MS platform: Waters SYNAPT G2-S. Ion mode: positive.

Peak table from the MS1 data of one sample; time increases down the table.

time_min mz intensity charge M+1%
4.96 221.151 3.2e2 - -
4.96 266.912 3.0e2 - -
4.96 207.985 2.7e2 - -
5.02 407.128 2.0e3 - -
5.02 363.101 1.1e3 - -
5.02 209.938 1.1e3 - -
5.02 149.023 1.1e3 - -
5.02 184.884 3.6e2 - -
5.02 383.126 3.5e2 - -
5.02 197.916 3.4e2 - -
5.02 179.916 3.2e2 - -
5.02 456.188 3.0e2 - -
5.02 220.932 2.8e2 - -
5.02 299.089 2.6e2 - -
5.02 210.032 2.2e2 - -
5.09 407.160 1.5e3 - -
5.09 218.927 1.4e3 - -
5.09 133.064 1.0e3 - -
5.09 236.937 9.3e2 - -
5.09 309.934 7.5e2 - -
5.09 237.933 5.1e2 - -
5.09 239.955 4.7e2 - -
5.09 201.886 4.1e2 - -
5.09 239.088 3.6e2 - -
5.09 251.906 3.1e2 - -
5.09 249.075 3.1e2 - -
5.09 207.111 2.1e2 - -
5.15 208.942 1.5e3 - -
5.15 233.078 1.4e3 - -
5.15 151.921 1.2e3 - -
5.15 192.947 9.9e2 - -
5.15 158.960 8.4e2 - -
5.15 141.958 5.2e2 - -
5.15 205.121 4.8e2 - -
5.15 193.916 3.8e2 - -
5.15 187.109 2.9e2 - -
5.15 130.008 2.3e2 - -
5.15 180.986 2.1e2 - -
5.21 425.138 1.9e3 - -
5.21 223.092 1.7e3 - -
5.21 239.057 1.3e3 - -
5.21 288.214 8.3e2 - -
5.21 405.111 8.3e2 - -
5.21 227.883 4.3e2 - -
5.21 415.154 4.1e2 - -
5.21 222.958 3.7e2 - -
5.29 130.966 1.2e3 - -
5.29 410.147 6.4e2 - -
5.29 149.905 3.5e2 - -
5.29 101.939 3.3e2 - -
5.29 124.955 3.2e2 - -
5.35 401.175 1.6e3 - -
5.35 203.066 1.4e3 - -
5.35 181.932 1.0e3 - -
5.35 142.965 6.8e2 - -
5.35 345.180 6.2e2 - -
5.35 181.071 4.6e2 - -
5.35 156.042 4.1e2 - -
5.35 123.042 3.1e2 - -
5.42 227.126 1.5e3 - -
5.42 279.863 5.7e2 - -
5.42 331.205 4.5e2 - -
5.42 431.126 4.4e2 - -
5.42 195.136 4.0e2 - -
5.42 288.918 3.7e2 - -
5.42 261.129 2.6e2 - -
5.48 267.118 1.4e3 - -
5.48 373.144 1.0e3 - -
5.48 269.908 9.0e2 - -
5.48 499.211 6.6e2 - -
5.48 441.106 5.0e2 - -
5.56 215.124 3.0e2 - -
5.56 220.110 2.6e2 - -
5.68 486.229 2.1e3 - -
5.68 269.134 1.4e3 - -
5.68 369.149 1.1e3 - -
5.68 447.126 7.6e2 - -
5.68 479.185 4.2e2 - -
5.76 221.078 1.3e3 - -
5.76 149.058 7.3e2 - -
5.81 201.126 1.5e3 - -
5.81 447.160 1.4e3 - -
5.81 205.085 1.1e3 - -
5.81 209.114 1.1e3 - -
5.81 152.985 1.1e3 - -
5.81 214.985 1.0e3 - -
5.81 217.083 9.2e2 - -
5.81 141.018 7.6e2 - -
5.81 488.240 7.1e2 - -
5.81 489.160 5.8e2 - -
5.90 479.148 2.0e3 - -
5.90 217.121 1.3e3 - -
5.90 459.179 1.3e3 - -
5.90 475.116 1.2e3 - -
5.90 175.074 1.1e3 - -
5.90 383.129 1.0e3 - -
5.90 265.105 8.9e2 - -
5.90 199.180 3.2e2 - -
5.95 427.154 1.9e3 - -
5.95 203.069 1.5e3 - -
5.95 217.157 1.3e3 - -
5.95 236.166 8.7e2 - -
6.04 107.085 2.1e3 - -
6.09 161.095 1.7e3 - -
6.09 145.064 1.6e3 - -
6.09 147.079 1.3e3 - -
6.15 125.986 1.3e3 - -
6.15 219.136 1.3e3 - -
6.15 429.170 1.2e3 - -
6.23 195.137 2.0e3 - -
6.23 290.175 2.0e3 - -
6.23 205.157 1.9e3 - -
6.23 305.184 7.7e2 - -
6.29 514.258 2.0e3 - -
6.29 171.116 1.8e3 - -
6.29 295.149 1.5e3 - -
6.29 109.100 1.5e3 - -
6.29 177.126 1.4e3 - -
6.29 317.103 9.4e2 - -
6.29 255.100 7.8e2 - -
6.29 166.084 6.0e2 - -
6.37 283.149 2.0e3 - -
6.37 349.195 1.7e3 - -
6.37 331.187 9.3e2 - -
6.37 189.126 7.9e2 - -
6.43 319.161 2.1e3 - -
6.43 141.069 2.0e3 - -
6.43 205.121 1.9e3 - -
6.43 231.100 1.9e3 - -
6.43 463.227 1.8e3 - -
6.43 180.101 1.6e3 - -
6.43 401.210 1.5e3 - -
6.43 323.144 1.4e3 - -
6.43 307.150 1.4e3 - -
6.43 317.134 1.4e3 - -
6.43 381.187 1.3e3 - -
6.43 363.175 1.3e3 - -
6.43 163.111 1.2e3 - -
6.43 397.180 1.1e3 - -
6.43 187.110 9.5e2 - -
6.43 509.231 9.1e2 - -
6.43 135.080 7.3e2 - -
6.43 497.230 7.1e2 - -
6.52 293.170 1.9e3 - -
6.52 191.105 1.9e3 - -
6.52 189.089 1.8e3 - -
6.52 425.174 1.4e3 - -
6.52 187.147 1.4e3 - -
6.52 427.191 1.3e3 - -
6.52 303.155 1.1e3 - -
6.52 551.241 1.1e3 - -
6.52 433.180 9.7e2 - -
6.58 231.136 2.0e3 - -
6.58 511.246 1.8e3 - -
6.58 605.288 1.7e3 - -
6.58 411.195 1.2e3 - -
6.58 339.175 1.0e3 - -
6.58 273.182 1.0e3 - -
6.58 249.146 9.3e2 - -
6.63 595.343 1.6e3 - -
6.63 429.206 1.3e3 - -
6.63 335.182 7.8e2 - -
6.72 483.214 2.1e3 - -
6.72 245.152 1.9e3 - -
6.72 261.182 1.8e3 - -
6.72 119.085 1.7e3 - -
6.72 263.161 1.6e3 - -
6.72 221.152 1.5e3 - -
6.72 309.165 1.5e3 - -
6.72 199.146 1.5e3 - -
6.72 235.167 1.4e3 - -
6.72 463.189 1.4e3 - -
6.72 173.132 1.3e3 - -
6.72 175.111 1.3e3 - -
6.72 249.183 1.0e3 - -
6.72 351.174 1.0e3 - -
6.72 521.267 1.0e3 - -
6.72 391.206 9.6e2 - -
6.72 289.177 9.5e2 - -
6.72 319.152 7.7e2 - -
6.72 414.264 7.4e2 - -
6.72 197.130 6.5e2 - -
6.78 161.132 2.1e3 - -
6.78 319.188 2.1e3 - -
6.78 413.284 2.0e3 - -
6.78 465.206 1.9e3 - -
6.78 281.224 1.9e3 - -
6.78 193.120 1.8e3 - -
6.78 495.218 1.6e3 - -
6.78 517.236 1.5e3 - -
6.78 215.177 1.1e3 - -
6.78 301.177 1.1e3 - -
6.78 393.221 1.1e3 - -
6.78 347.180 8.3e2 - -
6.86 175.147 1.8e3 - -
6.86 487.225 1.8e3 - -
6.86 189.162 1.6e3 - -
6.86 267.122 1.5e3 - -
6.86 149.132 1.4e3 - -
6.86 393.152 1.4e3 - -
6.86 425.212 1.0e3 - -
6.86 541.292 1.0e3 - -
6.86 179.142 9.7e2 - -
6.86 537.261 9.4e2 - -
6.86 207.173 9.1e2 - -
6.86 325.196 6.0e2 - -
6.86 343.186 5.8e2 - -
6.86 491.219 4.8e2 - -
6.92 519.251 2.1e3 - -
6.92 291.155 2.0e3 - -
6.92 512.253 6.1e2 - -
7.00 479.221 2.1e3 - -
7.00 347.218 1.8e3 - -
7.00 233.151 1.4e3 - -
7.00 523.282 9.4e2 - -
7.00 429.243 6.1e2 - -
7.05 483.251 1.0e3 - -
7.11 308.204 1.0e3 - -
7.11 417.148 4.7e2 - -
7.11 171.100 4.5e2 - -
7.11 110.008 3.4e2 - -
7.19 339.175 2.0e3 - -
7.19 366.261 1.3e3 - -
7.19 279.230 8.7e2 - -
7.19 410.287 6.0e2 - -
7.19 414.269 3.3e2 - -
7.19 509.265 2.9e2 - -
7.25 533.306 8.2e2 - -
7.33 124.963 7.0e2 - -
7.33 515.220 6.3e2 - -
7.33 214.916 4.7e2 - -
7.39 419.199 1.8e3 - -
7.39 115.963 1.5e3 - -
7.39 214.251 1.1e3 - -
7.39 527.314 8.2e2 - -
7.39 279.154 6.9e2 - -
7.39 507.251 3.5e2 - -
7.39 312.217 3.1e2 - -
7.39 436.338 2.1e2 - -
7.47 479.256 1.5e3 - -
7.47 405.222 1.2e3 - -
7.47 195.136 2.4e2 - -
7.47 333.201 2.2e2 - -
7.52 449.247 1.9e3 - -
7.52 537.298 1.2e3 - -
7.52 277.176 4.6e2 - -
7.52 209.152 3.5e2 - -
7.52 301.179 2.3e2 - -
7.58 323.180 1.4e3 - -
7.58 135.044 8.7e2 - -
7.58 372.235 4.5e2 - -
7.58 221.151 4.2e2 - -
7.58 171.119 3.8e2 - -
7.58 319.183 2.5e2 - -
7.66 317.134 1.6e3 - -
7.66 339.248 7.2e2 - -
7.66 269.171 2.9e2 - -
7.66 221.161 2.9e2 - -
7.66 423.196 2.5e2 - -
7.72 443.198 5.2e2 - -
7.72 140.993 3.4e2 - -
7.72 112.966 3.4e2 - -
7.72 507.286 3.1e2 - -
7.72 290.073 2.3e2 - -
7.72 225.107 1.6e2 - -
7.80 293.171 9.0e2 - -
7.80 288.919 5.3e2 - -
7.80 311.217 4.8e2 - -
7.80 102.954 4.1e2 - -
7.80 142.983 2.7e2 - -
7.80 207.098 2.7e2 - -
7.86 141.983 1.4e3 - -
7.86 290.207 1.3e3 - -
7.86 124.963 9.8e2 - -
7.86 235.167 8.2e2 - -
7.86 385.175 7.2e2 1 29
7.93 126.959 4.9e2 - -
7.93 213.108 3.7e2 - -
7.93 265.175 3.1e2 - -
7.93 466.296 2.6e2 - -
7.93 259.114 2.3e2 - -
7.99 149.059 1.0e3 - -
7.99 286.310 7.4e2 - -
7.99 311.125 3.7e2 - -
7.99 323.219 2.8e2 - -
7.99 314.232 2.4e2 - -
7.99 349.176 1.7e2 - -
8.05 100.956 1.6e3 - -
8.05 259.165 1.0e3 - -
8.05 245.149 4.7e2 - -
8.05 331.186 3.9e2 - -
8.05 292.223 3.8e2 - -
8.05 277.172 2.2e2 - -
8.05 327.176 1.5e2 - -
8.13 436.341 9.1e2 - -
8.13 488.275 3.5e2 - -
8.13 165.990 3.3e2 - -
8.13 143.981 2.8e2 - -
8.13 159.116 2.4e2 - -
8.13 280.095 2.4e2 - -
8.18 325.196 1.2e3 - -
8.18 351.211 1.1e3 - -
8.18 156.041 4.5e2 - -
8.18 100.509 4.3e2 - -
8.18 261.182 3.6e2 - -
8.18 143.958 3.4e2 - -
8.18 125.070 3.2e2 - -
8.18 265.138 1.8e2 - -
8.26 249.181 1.5e3 - -
8.26 321.201 1.1e3 - -
8.26 117.959 6.5e2 - -
8.26 291.192 4.4e2 - -
8.26 271.165 2.4e2 - -
8.26 352.899 1.8e2 - -
8.26 135.044 1.6e2 - -
8.32 195.121 2.7e2 - -
8.40 287.197 1.1e3 - -
8.40 302.076 4.0e2 - -
8.40 174.089 3.0e2 - -
8.46 360.361 1.6e3 - -
8.46 243.133 9.3e2 - -
8.46 319.220 4.6e2 - -
8.46 331.206 3.7e2 - -
8.46 125.107 1.9e2 - -
8.46 240.232 1.8e2 - -
8.51 592.814 1.4e3 - -
8.51 282.276 1.4e3 - -
8.51 220.110 5.8e2 - -
8.51 278.899 4.1e2 - -
8.51 235.127 2.9e2 - -
8.59 381.107 1.8e3 - -
8.59 277.178 1.5e3 - -
8.59 133.063 1.0e3 - -
8.59 351.250 2.7e2 - -
8.65 317.206 1.7e3 - -
8.65 473.304 1.6e3 - -
8.65 561.355 1.1e3 - -
8.65 315.189 4.4e2 - -
8.65 441.220 4.1e2 - -
8.65 383.181 3.2e2 - -
8.73 507.289 1.9e3 - -
8.73 293.206 7.0e2 - -
8.73 509.380 2.9e2 - -
8.73 311.196 2.3e2 - -
8.73 380.822 2.0e2 - -
8.73 201.108 1.8e2 - -
8.79 277.211 2.0e3 - -
8.79 322.863 4.6e2 - -
8.79 397.319 3.0e2 - -
8.79 275.194 2.8e2 - -
8.79 359.201 2.3e2 - -
8.87 349.232 1.2e3 - -
8.87 345.234 8.6e2 - -
8.87 526.832 8.1e2 - -
8.87 119.089 3.1e2 - -
8.87 475.301 2.8e2 - -
8.87 301.211 1.9e2 - -
8.93 332.328 6.0e2 - -
8.93 226.157 6.0e2 - -
8.93 181.071 4.3e2 - -
8.93 311.122 3.0e2 - -
8.98 371.273 2.1e3 - -
8.98 463.298 1.4e3 - -
8.98 678.472 1.2e3 - -
8.98 343.219 8.0e2 - -
8.98 321.238 7.3e2 - -
8.98 551.427 5.9e2 - -
8.98 164.929 3.5e2 - -
8.98 830.729 3.4e2 - -
8.98 304.296 3.1e2 - -
8.98 390.852 3.0e2 - -
8.98 329.188 2.8e2 - -
9.06 419.273 1.9e3 - -
9.06 291.228 1.7e3 - -
9.06 282.277 7.9e2 - -
9.06 207.109 5.4e2 - -
9.06 556.853 3.4e2 - -
9.06 222.906 3.1e2 - -
9.06 460.295 3.0e2 - -
9.06 191.103 2.8e2 - -
9.06 264.925 2.2e2 - -
9.12 315.227 6.3e2 - -
9.12 271.147 3.3e2 - -
9.12 365.101 3.2e2 - -
9.12 174.090 3.1e2 - -
9.12 323.218 2.4e2 - -
9.12 303.226 2.2e2 - -
9.20 305.243 1.2e3 1 28
9.20 536.160 7.9e2 1 52
9.20 307.223 7.8e2 - -
9.20 350.253 5.8e2 - -
9.20 368.867 3.1e2 - -
9.20 319.225 3.0e2 - -
9.20 237.109 2.9e2 - -
9.20 321.199 2.8e2 - -
9.20 114.091 2.7e2 - -
9.20 319.261 2.5e2 - -
9.26 487.355 1.8e3 - -
9.26 531.380 9.4e2 - -
9.26 498.895 5.8e2 - -
